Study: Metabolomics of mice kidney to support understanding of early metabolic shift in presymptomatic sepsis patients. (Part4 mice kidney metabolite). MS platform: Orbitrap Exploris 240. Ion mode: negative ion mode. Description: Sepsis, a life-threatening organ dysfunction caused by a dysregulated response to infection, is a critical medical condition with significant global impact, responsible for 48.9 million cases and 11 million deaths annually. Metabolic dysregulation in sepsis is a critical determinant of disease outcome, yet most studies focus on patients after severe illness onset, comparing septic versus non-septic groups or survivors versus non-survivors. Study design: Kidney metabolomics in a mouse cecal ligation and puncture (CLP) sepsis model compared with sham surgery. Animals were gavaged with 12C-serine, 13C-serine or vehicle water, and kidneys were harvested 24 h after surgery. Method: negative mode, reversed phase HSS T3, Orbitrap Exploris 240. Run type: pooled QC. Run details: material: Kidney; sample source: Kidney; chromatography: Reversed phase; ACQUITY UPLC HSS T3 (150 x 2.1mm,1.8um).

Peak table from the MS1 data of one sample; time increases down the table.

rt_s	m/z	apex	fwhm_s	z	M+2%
366	366.180	1.2e5	3	-	-
366	387.189	1.1e5	3	-	-
366	269.067	1.1e5	3	-	-
366	684.332	9.4e4	3	-	-
366	375.171	8.9e4	4	-	-
366	318.149	8.4e4	3	-	-
366	602.261	8.4e4	3	-	-
366	455.068	7.1e4	3	-	-
367	364.049	4.1e5	3	1	35
367	357.251	2.4e5	3	1	-
367	354.020	1.8e5	3	-	-
367	329.081	1.7e5	5	-	-
367	558.236	1.6e5	3	-	-
367	319.052	1.5e5	3	-	-
367	355.028	1.5e5	3	-	-
367	343.148	1.3e5	5	-	-
367	548.207	1.3e5	2	-	-
367	204.030	1.2e5	3	-	-
367	356.017	1.0e5	3	-	-
367	357.025	7.8e4	3	-	-
367	328.073	6.4e4	3	-	-
367	406.050	2.4e5	3	-	-
367	402.149	2.4e5	5	-	-
367	320.162	1.9e5	3	-	-
367	396.021	1.4e5	3	-	-
367	674.342	1.4e5	3	1	-
367	852.940	1.1e5	3	-	-
367	599.316	9.8e4	3	2	-
367	315.117	7.9e4	6	-	-
368	408.177	2.0e5	3	1	-
368	375.120	1.7e5	3	-	-
368	491.291	1.7e5	3	1	-
368	233.103	1.5e5	5	-	-
368	504.231	1.4e5	3	1	-
368	329.183	1.1e5	4	-	-
368	394.198	1.1e5	3	-	-
368	614.352	8.6e4	3	-	-
369	260.104	4.3e5	3	1	-
369	116.035	4.0e5	3	-	-
369	555.279	3.7e5	3	-	-
369	418.256	2.9e5	3	-	-
369	875.420	2.7e5	3	2	-
369	274.120	2.3e5	3	-	-
369	286.177	1.7e5	3	-	-
369	485.225	1.5e5	3	1	-
369	414.185	1.5e5	3	-	-
369	472.279	1.2e5	3	-	-
369	245.114	9.8e4	3	-	-
369	302.086	9.2e4	3	-	-
369	841.915	9.2e4	3	-	-
369	316.151	7.0e4	5	-	-
369	336.170	6.6e4	3	-	-
369	300.193	4.9e5	3	1	-
369	349.013	3.1e5	3	1	-
369	348.005	2.8e5	3	-	-
369	385.257	2.1e5	3	-	-
369	642.322	2.0e5	2	-	-
369	350.172	1.9e5	3	-	-
369	378.167	1.6e5	3	1	-
369	271.070	1.5e5	3	-	-
369	875.863	1.4e5	3	2	-
369	464.165	1.4e5	3	-	-
369	364.187	1.3e5	3	-	-
369	338.984	1.2e5	3	-	-
369	774.354	1.1e5	3	2	-
369	532.163	1.1e5	3	-	-
369	832.346	1.1e5	3	-	-
369	394.162	9.4e4	3	-	-
369	398.187	8.7e4	3	-	-
369	431.288	8.5e4	5	-	-
369	297.143	8.4e4	5	-	-
369	187.061	8.4e4	5	-	-
369	370.084	7.5e4	5	-	-
369	394.010	7.1e4	3	-	-
369	407.207	6.5e4	5	-	-
370	145.051	2.4e5	3	-	-
370	552.782	2.3e5	3	2	-
370	248.060	2.2e5	3	-	-
370	318.167	2.0e5	3	-	-
370	366.214	1.6e5	3	-	-
370	346.209	1.6e5	3	-	-
370	324.133	1.4e5	3	-	-
370	403.183	1.2e5	3	-	-
370	300.204	1.1e5	3	-	-
370	372.214	1.1e5	3	-	-
370	575.305	1.0e5	4	-	-
370	518.320	9.0e4	5	-	-
371	509.213	4.3e5	3	-	-
371	859.407	1.9e5	3	2	-
371	148.044	1.1e5	2	-	-
371	142.051	1.0e5	3	-	-
371	519.243	9.5e4	3	-	-
371	441.210	9.2e4	3	-	-
371	432.160	9.0e4	3	-	-
371	427.220	6.9e4	3	-	-
372	380.031	3.6e5	3	1	-
372	370.002	2.8e5	3	-	-
372	501.236	2.5e5	3	-	-
372	117.056	2.1e5	3	-	-
372	359.974	1.5e5	3	-	-
372	587.230	1.5e5	3	-	-
372	536.232	1.5e5	3	-	-
372	511.211	1.5e5	3	1	-
372	335.034	1.3e5	3	-	-
372	359.193	1.3e5	4	-	-
372	333.107	1.1e5	3	-	-
372	303.096	8.2e4	2	-	-
372	391.981	7.9e4	3	-	-
372	367.044	7.8e4	3	-	-
372	371.999	7.6e4	3	-	-
372	360.981	6.5e4	3	-	-
372	364.036	3.6e5	3	1	-
372	354.007	3.3e5	3	1	32
372	338.149	2.1e5	3	-	-
372	274.986	1.9e5	3	-	-
372	416.165	1.9e5	5	1	-
372	319.984	1.6e5	3	-	-
372	432.235	1.6e5	2	-	-
372	514.213	1.6e5	3	-	-
372	189.077	1.3e5	3	-	-
372	399.188	1.3e5	3	-	-
372	389.984	1.2e5	3	-	-
372	325.005	8.0e4	3	-	-
372	269.984	7.3e4	3	-	-
372	197.043	7.3e4	3	-	-
372	544.224	6.4e4	3	-	-
373	272.162	3.7e5	3	1	-
373	470.226	2.3e5	3	1	-
373	392.182	1.8e5	3	-	-
373	259.130	1.7e5	3	-	-
373	517.288	1.5e5	3	-	-
373	436.197	1.4e5	3	-	-
373	770.851	1.3e5	3	-	-
373	254.928	1.3e5	3	-	-
373	360.177	1.2e5	3	-	-
373	733.387	1.0e5	3	-	-
373	316.151	9.5e4	5	-	-
373	371.230	9.0e4	5	-	-
373	910.502	8.1e4	3	2	-
373	256.926	8.1e4	3	-	-
373	641.399	8.0e4	2	-	-
373	309.955	7.1e4	3	-	-
373	389.223	6.8e4	3	-	-
373	215.002	6.6e4	3	-	-
373	386.154	6.5e4	3	-	-
373	158.082	3.6e5	3	-	-
373	423.202	2.9e5	3	1	38
373	582.362	2.5e5	3	1	-
373	308.099	2.0e5	3	-	-
373	450.221	1.5e5	3	-	-
373	388.173	1.4e5	3	-	-
373	429.160	1.3e5	5	-	-
373	656.298	1.2e5	3	2	-
373	217.866	9.8e4	9	-	-
373	351.143	9.3e4	3	-	-
373	315.167	8.1e4	3	-	-
374	501.218	5.2e5	3	1	-
374	402.150	1.7e5	3	-	-
374	242.049	1.6e5	3	-	-
374	215.868	1.5e5	9	-	-
374	125.873	1.3e5	9	-	-
374	387.225	1.1e5	3	-	-
374	324.133	1.0e5	3	-	-
374	373.209	9.7e4	3	-	-
374	574.304	9.4e4	3	-	-
374	433.230	8.6e4	3	-	-
374	450.149	8.2e4	4	-	-
374	551.197	8.0e4	3	-	-
375	400.134	3.3e5	3	-	-
375	322.118	3.3e5	3	-	-
375	406.050	2.9e5	3	-	-
375	302.172	2.8e5	3	-	-
375	330.167	2.4e5	5	1	-
375	396.021	2.0e5	3	-	-
375	600.300	1.6e5	3	1	-
375	375.121	1.6e5	3	-	-
375	254.115	1.4e5	3	-	-
375	460.191	1.2e5	3	-	-
375	324.114	9.4e4	3	-	-
375	436.134	9.3e4	3	-	-
375	349.137	8.9e4	3	-	-
375	385.993	7.1e4	3	-	-
375	498.341	6.9e4	3	-	-
375	425.181	5.0e5	3	1	27
375	503.197	4.9e5	3	1	-
375	389.204	2.0e5	3	-	-
375	452.200	2.0e5	3	-	-
375	444.196	1.5e5	3	1	-
375	332.183	1.3e5	3	-	-
375	366.180	1.1e5	3	-	-
375	605.258	1.1e5	3	-	-
375	382.175	1.0e5	3	-	-
375	312.193	1.0e5	3	-	-
375	315.096	8.9e4	3	-	-
375	308.138	8.9e4	4	-	-
375	389.147	8.7e4	3	-	-
375	273.008	8.2e4	3	-	-
375	275.104	7.3e4	3	-	-
375	392.031	6.9e4	3	-	-
375	347.033	6.8e4	3	-	-
375	341.183	6.8e4	3	-	-
375	446.176	6.4e4	5	-	-
376	759.890	2.7e5	3	2	-
376	488.273	1.6e5	3	-	-
376	429.235	1.2e5	4	-	-
377	261.088	4.0e5	3	-	-
377	245.013	3.7e5	3	-	-
377	145.051	2.8e5	3	-	-
377	827.400	1.9e5	3	2	-
377	500.309	1.4e5	3	-	-
377	632.828	7.4e4	3	-	-
377	311.943	4.7e5	3	1	-
377	401.204	3.3e5	3	1	-
377	301.914	1.9e5	3	-	-
377	471.208	1.6e5	3	-	-
377	599.228	1.4e5	3	-	-
377	358.198	1.3e5	3	-	-
377	722.911	1.2e5	3	2	-
377	314.172	1.2e5	3	-	-
377	346.162	1.0e5	3	-	-
377	378.167	9.2e4	3	-	-
377	282.989	8.5e4	3	-	-
377	303.911	8.3e4	4	-	-
377	473.186	8.2e4	3	-	-
377	727.369	7.6e4	3	2	-
377	627.314	7.0e4	3	-	-
378	300.193	2.3e5	4	1	-
378	372.214	1.8e5	3	-	-
378	330.203	1.3e5	4	1	-
378	686.348	1.1e5	2	-	-
378	795.921	1.1e5	3	2	-
378	369.178	6.8e4	4	-	-
378	444.161	6.5e4	2	-	-
379	778.927	3.6e5	3	2	-
379	388.245	3.6e5	2	-	-
379	354.021	3.4e5	4	-	-
379	487.163	2.2e5	2	-	-
379	407.193	1.9e5	3	-	-
379	530.356	1.8e5	2	-	-
379	370.084	1.7e5	3	-	-
379	512.230	1.5e5	3	-	-
379	185.166	1.4e5	3	-	-
379	692.293	1.3e5	3	-	-
379	450.095	1.3e5	3	-	-
379	112.988	1.1e5	4	-	-
379	346.198	9.5e4	4	-	-
379	515.236	9.5e4	5	-	-
379	336.170	8.3e4	4	-	-
379	403.220	8.1e4	4	-	-
379	74.025	7.8e4	3	-	-
379	733.847	7.2e4	3	-	-
379	546.211	6.6e4	3	-	-
379	329.081	4.5e5	3	1	38
379	343.148	4.3e5	3	1	-
379	319.052	3.0e5	3	-	-
379	297.143	3.0e5	3	-	-
379	220.065	2.7e5	3	-	-
379	356.017	2.2e5	4	-	-
379	355.028	2.2e5	3	-	-
379	328.073	2.1e5	3	-	-
379	316.151	1.7e5	3	-	-
379	230.153	1.6e5	3	-	-
379	357.251	1.6e5	3	-	-
379	475.011	1.4e5	3	-	-
379	357.025	1.3e5	3	-	-
379	345.125	1.3e5	3	-	-
379	365.130	1.2e5	3	-	-
379	397.068	1.2e5	3	-	-
379	372.083	1.2e5	3	-	-
379	428.216	1.2e5	3	-	-
379	265.133	1.1e5	3	-	-
379	321.049	1.0e5	3	-	-
379	498.341	1.0e5	5	-	-
379	387.055	8.5e4	3	-	-
379	646.288	7.2e4	2	-	-
379	318.044	7.2e4	3	-	-
379	314.133	6.8e4	3	-	-
379	333.076	6.6e4	3	-	-
379	362.054	6.4e4	3	-	-
380	293.151	4.5e5	3	-	-
380	458.298	2.6e5	3	-	-
380	501.218	1.0e5	3	-	-
380	314.209	8.6e4	3	-	-
380	596.306	8.5e4	3	-	-
380	480.208	7.7e4	3	-	-
380	387.225	6.8e4	7	-	-
381	687.393	1.5e5	2	2	-
381	687.311	1.4e5	3	-	-
381	560.367	1.0e5	4	-	-
381	862.869	9.7e4	3	2	-
381	741.405	7.5e4	3	-	-
381	588.250	7.5e4	4	-	-
381	419.194	7.4e4	3	-	-
381	769.412	6.8e4	5	-	-
381	676.325	3.9e5	3	2	-
381	290.115	2.1e5	3	-	-
381	819.429	1.6e5	3	2	-
381	121.030	1.4e5	5	-	-
381	572.219	1.3e5	3	-	-
381	724.880	1.2e5	3	2	-
381	779.378	1.1e5	3	2	-
381	228.088	1.1e5	3	-	-
381	431.194	7.9e4	2	-	-
381	380.183	7.6e4	2	-	-
382	165.019	3.2e5	5	1	-
382	625.819	1.8e5	3	2	-
382	471.188	1.7e5	3	-	-
382	632.355	1.4e5	3	-	-
382	260.150	1.4e5	3	-	-
382	387.189	1.4e5	3	-	-
382	472.278	1.3e5	3	-	-
382	636.307	1.2e5	3	2	-
382	596.378	1.2e5	3	-	-
382	398.034	9.7e4	3	-	-
382	653.326	8.9e4	3	-	-
382	710.369	8.4e4	3	-	-
382	659.374	8.1e4	3	-	-
382	642.384	8.0e4	3	-	-
382	969.467	7.6e4	3	-	-
382	691.392	6.6e4	3	-	-
383	402.178	2.8e5	3	1	-
383	595.271	2.7e5	3	-	-
383	327.135	2.6e5	3	-	-
383	517.255	2.4e5	3	-	-
383	317.126	1.8e5	3	-	-
383	481.278	1.7e5	3	-	-
383	845.440	1.6e5	3	2	-
383	408.063	1.6e5	3	-	-
383	485.223	1.5e5	3	-	-
383	331.141	1.4e5	3	-	-
383	689.338	1.3e5	3	1	-
383	487.203	1.2e5	3	-	-
383	260.104	1.2e5	3	-	-
383	544.274	1.2e5	3	-	-
383	447.224	1.1e5	3	-	-
383	407.207	1.1e5	3	-	-
383	602.331	1.0e5	3	-	-
383	415.220	8.5e4	3	-	-
383	138.056	8.1e4	3	-	-
383	409.186	7.9e4	3	-	-
383	499.202	6.4e4	3	-	-
383	478.181	2.8e5	3	1	-
383	431.215	1.3e5	3	-	-
383	449.205	8.3e4	3	-	-
383	395.170	6.3e4	3	-	-
384	444.196	4.9e5	3	1	-
384	685.320	2.3e5	3	2	-
384	376.209	1.7e5	3	-	-
384	913.436	1.6e5	3	2	-
384	330.204	1.4e5	3	-	-
384	368.177	1.1e5	3	-	-
384	393.200	1.0e5	2	-	-
384	772.845	7.9e4	3	-	-
384	293.115	7.9e4	4	-	-
385	619.274	4.3e5	3	1	-
385	524.249	3.1e5	3	-	-
385	602.266	2.9e5	3	-	-
385	274.120	2.5e5	3	-	-
385	414.186	2.0e5	4	1	-
385	627.803	1.9e5	3	2	-
385	344.219	1.8e5	3	-	-
385	391.115	1.6e5	2	-	-
385	358.198	1.4e5	3	-	-
385	277.123	1.3e5	3	-	-
385	551.269	1.2e5	3	-	-
385	547.255	9.1e4	3	-	-
385	614.316	9.1e4	2	-	-
385	486.222	8.5e4	3	-	-
385	313.099	7.9e4	3	-	-
385	278.107	7.0e4	3	-	-
385	300.193	3.6e5	5	1	-
385	304.130	2.6e5	3	1	-
385	488.273	1.9e5	3	-	-
385	699.405	1.8e5	3	1	-
385	336.170	1.5e5	5	1	31
385	334.177	1.2e5	5	-	-
385	406.050	1.2e5	3	-	-
385	625.297	1.1e5	3	-	-
385	576.265	7.8e4	2	-	-
385	478.245	6.5e4	2	-	-
386	508.292	2.2e5	3	-	-
386	586.307	1.9e5	3	1	-
386	689.410	1.3e5	3	-	-
386	518.320	1.0e5	3	-	-
386	214.108	8.5e4	3	-	-
386	486.294	7.5e4	3	-	-
386	955.962	7.3e4	3	2	-
386	817.495	6.9e4	3	-	-
386	405.214	6.4e4	4	-	-
387	158.082	2.7e5	3	-	-
387	460.191	2.1e5	3	-	-
387	346.198	2.0e5	5	-	-
387	407.144	1.5e5	3	-	-
387	134.061	1.5e5	3	-	-
387	438.073	1.5e5	3	-	-
387	360.177	1.4e5	3	-	-
387	382.175	1.4e5	3	-	-
387	527.320	1.2e5	3	-	-
387	500.237	1.2e5	3	-	-
387	945.499	9.1e4	3	2	-
